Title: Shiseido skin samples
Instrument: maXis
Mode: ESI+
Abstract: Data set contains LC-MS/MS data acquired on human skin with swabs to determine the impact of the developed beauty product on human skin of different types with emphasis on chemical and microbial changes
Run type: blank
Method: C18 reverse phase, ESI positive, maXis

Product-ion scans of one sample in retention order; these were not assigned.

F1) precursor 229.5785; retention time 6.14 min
105.0355=890
135.0333=417
160.9866=647
163.0734=760
165.9887=320
178.9991=477
179.1001=44
184.0009=162
184.9665=182
191.0580=352
192.1149=433
197.0069=348
201.0412=324
201.0654=210
209.0646=809
215.0201=999
216.0208=113
218.0687=437
223.2568=113

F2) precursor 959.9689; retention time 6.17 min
227.0627=213
255.1708=190
269.1790=236
293.2024=307
297.0240=201
301.1011=227
307.1868=261
311.1628=281
361.2438=210
433.2567=233
434.2402=253
436.2804=258
480.4826=233
498.2157=247
503.7400=241
566.7095=227
601.3496=227
601.3827=193
670.6367=199
674.7127=201
731.3354=304
778.9943=281
779.4296=193
812.4951=210
831.5471=315
834.4246=204
949.0121=230
959.9585=999

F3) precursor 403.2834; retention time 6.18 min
93.0663=290
99.0780=293
143.1065=269
157.1228=234
165.9945=238
197.0487=321
207.1144=255
227.0551=255
231.0887=255
234.1343=203
245.0650=210
257.1202=252
269.8462=363
271.8629=409
286.2332=332
313.0913=388
332.8487=266
354.1753=381
365.1277=283
368.8717=367
370.7977=258
370.8719=213
379.1851=245
384.8451=283
386.1428=325
401.2671=999
401.6703=304
401.7166=328

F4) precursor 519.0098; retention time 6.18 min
158.1078=129
159.0624=130
163.1114=107
171.1226=116
203.1424=104
212.9724=106
228.1385=113
245.1394=142
247.0902=129
266.9308=112
319.1987=125
349.1997=207
357.2438=151
361.1519=140
409.2481=105
431.2135=136
433.9484=119
435.7725=115
451.4949=194
498.4918=225
507.4979=535
508.0014=129
511.2651=124
512.3084=142
516.3689=116
516.4966=199
517.3167=269
517.3854=999

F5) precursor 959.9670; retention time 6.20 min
123.0803=200
187.0719=278
192.1070=271
233.1030=225
241.0319=321
267.1451=395
301.0952=422
301.1967=240
363.1367=274
365.2323=278
411.2473=262
437.2477=213
439.8497=244
446.8425=250
449.2428=210
605.8242=293
615.3367=216
702.3959=216
756.3624=265
830.2233=419
840.4490=240
853.4528=234
870.1058=339
912.2978=280
916.7537=231
922.9036=321
957.5344=253
959.9813=999

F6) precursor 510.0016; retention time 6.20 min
97.1010=256
143.0103=200
175.1452=180
236.1181=219
237.0797=171
281.1183=280
301.1696=234
305.9681=213
320.9153=184
321.9329=180
330.8828=186
332.2128=204
356.7040=213
369.1929=241
420.9148=169
421.2512=190
425.3027=247
433.9443=212
438.7515=182
464.7989=245
468.4593=221
479.2769=190
498.4977=999
499.0061=206
499.4536=190
506.8172=280
507.5091=697
508.0048=335

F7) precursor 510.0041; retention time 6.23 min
111.0490=125
125.0593=125
134.9922=122
150.9679=140
177.1018=143
258.9050=121
274.0976=115
319.2096=133
328.1155=147
357.6921=127
365.1338=112
368.2200=122
391.9367=140
397.2421=209
400.9306=168
408.8214=114
446.4880=122
456.1397=154
472.8111=158
498.4923=152
499.7590=144
500.4966=151
502.2769=143
502.8141=141
507.2978=122
507.3571=195
507.4970=999
507.9997=127

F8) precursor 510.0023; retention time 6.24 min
85.0658=180
94.0729=173
95.0092=169
95.0919=455
109.0120=199
117.0175=186
123.0833=186
125.0601=203
177.1081=163
187.0367=193
197.0500=197
256.1552=195
271.0913=220
283.1760=171
336.9007=167
342.1366=224
344.1731=171
368.3875=193
383.2063=201
383.2585=169
451.4812=180
453.3036=186
469.7768=233
480.4915=182
498.4913=408
507.5007=999
508.0093=267
508.3404=250

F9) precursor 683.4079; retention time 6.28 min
127.1111=125
133.0987=149
147.1184=120
181.1223=130
185.1448=153
213.1650=116
251.1266=129
261.1769=120
285.2096=145
295.1727=126
331.1171=132
382.2022=116
395.0811=130
403.2803=574
472.6763=159
488.2919=129
493.2811=140
511.1463=116
562.4747=179
610.1973=137
614.3067=160
624.7841=135
680.4001=285
680.9311=139
681.3811=361
681.4261=337
681.4976=136
683.4105=999

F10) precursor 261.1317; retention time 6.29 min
203.0846=32
207.0545=84
214.9304=108
222.9445=152
229.0773=88
230.2862=28
231.1289=29
242.2918=41
242.9715=80
245.1154=96
248.1379=120
252.1593=131
256.0826=101
261.1292=999

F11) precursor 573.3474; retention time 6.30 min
97.0652=181
124.1116=159
159.1387=203
206.1355=198
211.1715=186
227.1263=164
279.1735=187
312.1995=170
334.8195=167
344.6629=156
345.2053=159
367.7061=211
369.1822=211
389.1989=155
394.3134=155
397.8900=267
415.2296=169
418.2551=161
451.8169=151
467.3355=172
504.8838=151
516.1567=169
569.2871=183
570.8504=222
571.3281=187
571.3561=225
571.4088=420
573.3442=999

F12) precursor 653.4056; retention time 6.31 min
96.0896=78
161.1359=77
222.0933=76
223.1248=74
231.1336=63
266.8924=76
282.8849=67
341.1220=69
342.3515=66
376.8673=67
377.6935=72
389.3911=82
410.8221=72
441.1499=85
449.2495=76
449.3058=73
460.3224=63
460.8342=66
465.2152=81
491.7863=87
493.2584=64
493.7548=63
519.2556=85
554.4004=96
609.3550=129
651.3770=244
651.4312=150
653.4055=999
